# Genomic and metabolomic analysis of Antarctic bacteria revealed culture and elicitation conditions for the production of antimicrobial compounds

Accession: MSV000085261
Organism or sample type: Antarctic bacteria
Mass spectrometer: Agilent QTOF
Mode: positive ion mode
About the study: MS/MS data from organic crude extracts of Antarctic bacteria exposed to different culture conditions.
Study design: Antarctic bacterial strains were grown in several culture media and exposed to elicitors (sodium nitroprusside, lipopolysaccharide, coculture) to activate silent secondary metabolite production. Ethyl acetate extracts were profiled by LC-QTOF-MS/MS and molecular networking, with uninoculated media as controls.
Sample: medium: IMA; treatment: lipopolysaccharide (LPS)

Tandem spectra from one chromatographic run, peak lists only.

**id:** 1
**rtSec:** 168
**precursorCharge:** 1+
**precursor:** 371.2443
mz[57.0679]=0.033
mz[156.0778]=0.034
mz[157.0870]=0.149
mz[158.0948]=0.062
mz[182.0927]=0.106
mz[184.1095]=0.142
mz[198.1248]=0.041
mz[325.1646]=0.103
mz[326.1693]=0.034
mz[339.1817]=1.000
mz[340.1844]=0.288
mz[341.1888]=0.069
mz[355.2078]=0.040

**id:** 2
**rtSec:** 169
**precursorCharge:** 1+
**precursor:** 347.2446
mz[54.0313]=0.149
mz[77.0399]=0.244
mz[91.0525]=0.711
mz[106.0624]=0.204
mz[117.0560]=0.396
mz[118.0604]=0.223
mz[130.0623]=0.345
mz[132.0804]=0.245
mz[143.0723]=0.427
mz[144.0789]=0.884
mz[145.0821]=0.225
mz[146.0949]=0.151
mz[157.0846]=0.288
mz[158.0939]=1.000
mz[174.1228]=0.153
mz[184.1088]=0.191
mz[287.1485]=0.153
mz[301.1593]=0.285

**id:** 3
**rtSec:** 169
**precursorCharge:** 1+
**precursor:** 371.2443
mz[57.0698]=0.038
mz[115.0546]=0.042
mz[142.0615]=0.055
mz[157.0882]=0.136
mz[158.0952]=0.103
mz[159.0970]=0.036
mz[170.0928]=0.033
mz[182.0941]=0.067
mz[183.1069]=0.035
mz[184.1066]=0.103
mz[198.1218]=0.040
mz[259.1146]=0.042
mz[297.1277]=0.039
mz[325.1645]=0.146
mz[327.1868]=0.037
mz[339.1817]=1.000
mz[340.1857]=0.268
mz[341.1902]=0.070

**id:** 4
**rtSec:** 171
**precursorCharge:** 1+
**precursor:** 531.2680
mz[59.0479]=0.033
mz[77.0378]=0.032
mz[78.0445]=0.033
mz[79.0527]=0.031
mz[91.0536]=0.220
mz[103.0530]=0.038
mz[104.0603]=0.031
mz[105.0677]=0.125
mz[107.0822]=0.046
mz[117.0668]=0.050
mz[119.0840]=1.000
mz[120.0885]=0.098
mz[133.0650]=0.065
mz[433.1432]=0.035

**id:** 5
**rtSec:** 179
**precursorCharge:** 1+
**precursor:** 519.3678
mz[55.0159]=0.043
mz[57.0692]=1.000
mz[58.0726]=0.086
mz[77.0369]=0.081
mz[91.0515]=0.055
mz[92.0598]=0.036
mz[95.0482]=0.040
mz[105.0684]=0.079
mz[147.1138]=0.058
mz[153.0711]=0.032
mz[156.0189]=0.292
mz[157.0203]=0.032
mz[174.0293]=0.084
mz[250.0610]=0.757
mz[251.0596]=0.079
mz[306.1133]=0.032

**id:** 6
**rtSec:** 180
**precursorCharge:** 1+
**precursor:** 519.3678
mz[57.0691]=1.000
mz[58.0728]=0.052
mz[77.0405]=0.063
mz[91.0521]=0.060
mz[105.0696]=0.071
mz[132.0880]=0.031
mz[147.1163]=0.089
mz[156.0181]=0.246
mz[157.0221]=0.034
mz[174.0315]=0.058
mz[215.0290]=0.039
mz[250.0602]=0.700
mz[251.0605]=0.058
mz[306.1203]=0.031

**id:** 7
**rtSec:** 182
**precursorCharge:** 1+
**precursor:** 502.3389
mz[55.0524]=0.085
mz[57.0693]=1.000
mz[77.0344]=0.090
mz[91.0528]=0.049
mz[93.0569]=0.041
mz[95.0482]=0.073
mz[117.0680]=0.044
mz[134.0949]=0.112
mz[158.0934]=0.040
mz[174.1221]=0.040
mz[177.0446]=0.081
mz[195.0547]=0.200
mz[213.0656]=0.040
mz[250.1496]=0.045
mz[265.2162]=0.037
mz[289.0923]=0.361
mz[290.1000]=0.076
mz[345.1577]=0.088

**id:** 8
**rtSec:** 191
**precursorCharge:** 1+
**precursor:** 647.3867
mz[55.0562]=0.055
mz[57.0313]=0.068
mz[57.0695]=1.000
mz[58.0740]=0.089
mz[69.0324]=0.063
mz[69.0667]=0.043
mz[74.0923]=0.044
mz[81.0320]=0.052
mz[83.0839]=0.047
mz[93.0661]=0.091
mz[105.0665]=0.129
mz[141.0090]=0.077
mz[147.1141]=0.363
mz[167.0796]=0.059
mz[185.0871]=0.040
mz[208.1173]=0.078
mz[211.0946]=0.043
mz[235.0498]=0.219

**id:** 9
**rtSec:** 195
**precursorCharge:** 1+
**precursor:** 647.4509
mz[57.0694]=1.000
mz[58.0740]=0.062
mz[91.0522]=0.142
mz[95.0491]=0.147
mz[105.0676]=0.070
mz[117.0658]=0.048
mz[119.0834]=0.084
mz[141.0043]=0.032
mz[147.1143]=0.451
mz[159.0166]=0.041
mz[235.0492]=0.374
mz[236.0528]=0.070
mz[291.1087]=0.075

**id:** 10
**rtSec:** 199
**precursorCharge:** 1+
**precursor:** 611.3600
mz[57.0694]=1.000
mz[58.0716]=0.041
mz[77.0377]=0.142
mz[91.0536]=0.067
mz[105.0686]=0.059
mz[215.0222]=0.034
mz[217.0365]=0.033
mz[233.0347]=0.034
mz[275.0546]=0.084
mz[293.0681]=0.609
mz[294.0710]=0.138
mz[311.0762]=0.050
mz[387.1087]=0.189
mz[388.1134]=0.073

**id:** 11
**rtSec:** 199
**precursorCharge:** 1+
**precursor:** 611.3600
mz[57.0692]=1.000
mz[58.0716]=0.060
mz[77.0373]=0.103
mz[91.0521]=0.107
mz[92.0566]=0.036
mz[105.0678]=0.033
mz[215.0229]=0.036
mz[275.0560]=0.101
mz[293.0682]=0.522
mz[294.0723]=0.138
mz[311.0798]=0.052
mz[387.1085]=0.178
mz[388.1148]=0.065

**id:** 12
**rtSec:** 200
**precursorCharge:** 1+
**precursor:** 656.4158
mz[57.0689]=1.000
mz[58.0730]=0.075
mz[77.0366]=0.065
mz[91.0515]=0.056
mz[105.0701]=0.035
mz[215.0243]=0.061
mz[217.0386]=0.041
mz[233.0302]=0.050
mz[275.0579]=0.044
mz[293.0716]=0.336
mz[294.0704]=0.269
mz[295.0693]=0.037
mz[311.0806]=0.051
mz[349.1290]=0.066
mz[387.1087]=0.748
mz[388.1119]=0.206
mz[443.1700]=0.144
mz[444.1658]=0.033

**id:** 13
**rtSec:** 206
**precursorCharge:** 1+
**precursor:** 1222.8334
mz[57.0665]=0.385
mz[94.0613]=0.488
mz[95.0827]=0.614
mz[127.0727]=0.406
mz[129.0683]=0.499
mz[158.1352]=0.792
mz[163.1084]=0.412
mz[196.0909]=0.629
mz[219.1677]=1.000
mz[220.1802]=0.535
mz[221.1926]=0.510
mz[261.1791]=0.910
mz[351.2485]=0.375
mz[564.2094]=0.653
mz[620.3065]=0.508
mz[629.4523]=0.482
mz[731.4233]=0.628
mz[845.1073]=0.385
